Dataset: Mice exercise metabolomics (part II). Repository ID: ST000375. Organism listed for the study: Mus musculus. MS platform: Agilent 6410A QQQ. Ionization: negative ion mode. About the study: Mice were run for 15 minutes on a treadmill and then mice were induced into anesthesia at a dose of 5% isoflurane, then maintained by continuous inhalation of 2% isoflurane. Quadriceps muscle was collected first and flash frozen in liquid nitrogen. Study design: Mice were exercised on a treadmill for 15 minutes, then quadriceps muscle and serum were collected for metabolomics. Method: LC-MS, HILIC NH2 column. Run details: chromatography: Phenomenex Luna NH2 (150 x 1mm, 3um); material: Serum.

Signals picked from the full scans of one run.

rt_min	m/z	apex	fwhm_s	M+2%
33.38	208.075	2.4e3	25	-
33.38	1040.038	2.4e3	27	-
33.38	235.184	1.3e3	35	-
33.38	806.992	1.1e3	22	-
33.40	341.036	9.0e2	24	-
33.41	325.020	1.8e3	9	-
33.41	171.141	1.7e3	99	-
33.41	177.045	1.3e3	72	-
33.43	271.090	8.6e2	33	-
33.45	209.938	1.6e3	27	-
33.46	280.989	9.9e2	39	-
33.46	272.885	8.9e2	14	-
33.50	173.962	8.8e2	19	-
33.51	327.023	9.5e2	18	-
33.51	250.983	9.4e2	30	-
33.53	227.204	1.3e3	66	-
33.55	230.989	1.1e3	52	-
33.55	160.845	8.8e2	12	-
33.56	265.153	9.1e2	9	-
33.58	115.078	1.5e3	52	-
33.60	121.034	9.0e2	25	-
33.61	287.914	9.1e2	15	-
33.63	233.929	1.3e3	7	-
33.63	275.107	9.5e2	33	-
33.65	274.055	2.1e3	237	-
33.65	195.813	1.8e3	83	-
33.65	233.928	1.4e3	15	-
33.65	336.902	1.2e3	75	-
33.65	129.096	9.2e2	37	-
33.70	176.048	3.3e3	106	-
33.70	209.070	1.3e3	50	-
33.71	143.110	1.8e3	76	-
33.71	211.935	8.5e2	12	-
33.75	287.916	1.0e3	15	-
33.76	287.913	1.1e3	7	-
33.78	262.069	9.2e2	9	-
33.78	326.030	9.0e2	20	-
33.83	256.242	1.4e3	16	-
33.86	326.029	1.0e3	47	-
33.86	136.937	9.3e2	8	-
33.91	197.810	2.1e3	141	-
33.93	325.022	1.7e3	36	-
33.93	174.959	9.9e2	94	-
33.95	209.073	1.3e3	10	-
33.96	261.058	4.0e3	17	-
34.00	208.074	2.0e3	28	-
34.00	234.925	1.4e3	31	-
34.00	195.036	9.4e2	26	-
34.01	334.148	8.5e2	15	-
34.05	174.959	9.5e2	47	-
34.05	330.082	9.0e2	37	-
34.08	193.060	2.3e3	12	-
34.08	325.026	1.7e3	10	-
34.10	234.011	9.8e2	8	-
34.15	208.074	2.2e3	11	-
34.18	199.808	1.3e3	68	-
34.20	209.071	1.1e3	35	-
34.21	171.142	1.7e3	38	-
34.21	316.066	1.1e3	62	-
34.25	193.057	2.7e3	311	-
34.25	327.020	1.2e3	26	-
34.25	271.088	1.1e3	37	-
34.25	330.976	9.1e2	38	-
34.28	136.894	1.0e3	66	-
34.30	232.997	1.2e3	12	-
34.31	256.238	1.5e3	42	-
34.31	230.986	8.9e2	9	-
34.33	136.940	1.2e3	12	-
34.36	134.895	1.8e3	16	-
34.36	336.898	9.2e2	15	-
34.38	288.912	2.6e3	64	-
34.38	193.059	2.1e3	8	-
34.38	263.055	1.6e3	17	-
34.38	314.909	9.4e2	74	-
34.40	325.025	1.9e3	11	-
34.40	250.982	8.8e2	6	-
34.41	227.201	1.1e3	9	-
34.41	209.067	1.0e3	11	-
34.43	263.058	1.7e3	9	-
34.45	234.922	1.2e3	9	-
34.48	143.111	1.8e3	37	-
34.48	180.993	8.7e2	18	-
34.51	208.073	2.2e3	8	-
34.51	336.901	1.2e3	37	-
34.51	265.150	9.2e2	8	-
34.53	248.046	2.3e3	134	-
34.53	162.842	9.0e2	79	-
34.55	233.927	1.3e3	66	-
34.56	227.207	1.7e3	8	-
34.56	250.044	9.5e2	94	-
34.56	280.986	8.7e2	9	-
34.58	256.241	1.4e3	21	-
34.60	195.814	1.7e3	9	-
34.61	177.046	1.0e3	6	-
34.61	329.096	1.0e3	79	-
34.65	227.204	1.2e3	23	-
34.65	271.090	1.0e3	24	-
34.66	263.059	1.8e3	18	-
34.71	199.173	1.2e3	74	-
34.75	209.069	1.0e3	16	-
34.76	115.079	1.6e3	49	-
34.81	230.990	1.3e3	31	-
34.81	136.939	9.8e2	33	-
34.83	233.005	9.9e2	6	-
34.85	199.809	9.9e2	12	-
34.85	271.156	9.2e2	13	-
34.91	235.185	9.6e2	11	-
34.93	331.104	8.7e2	13	-
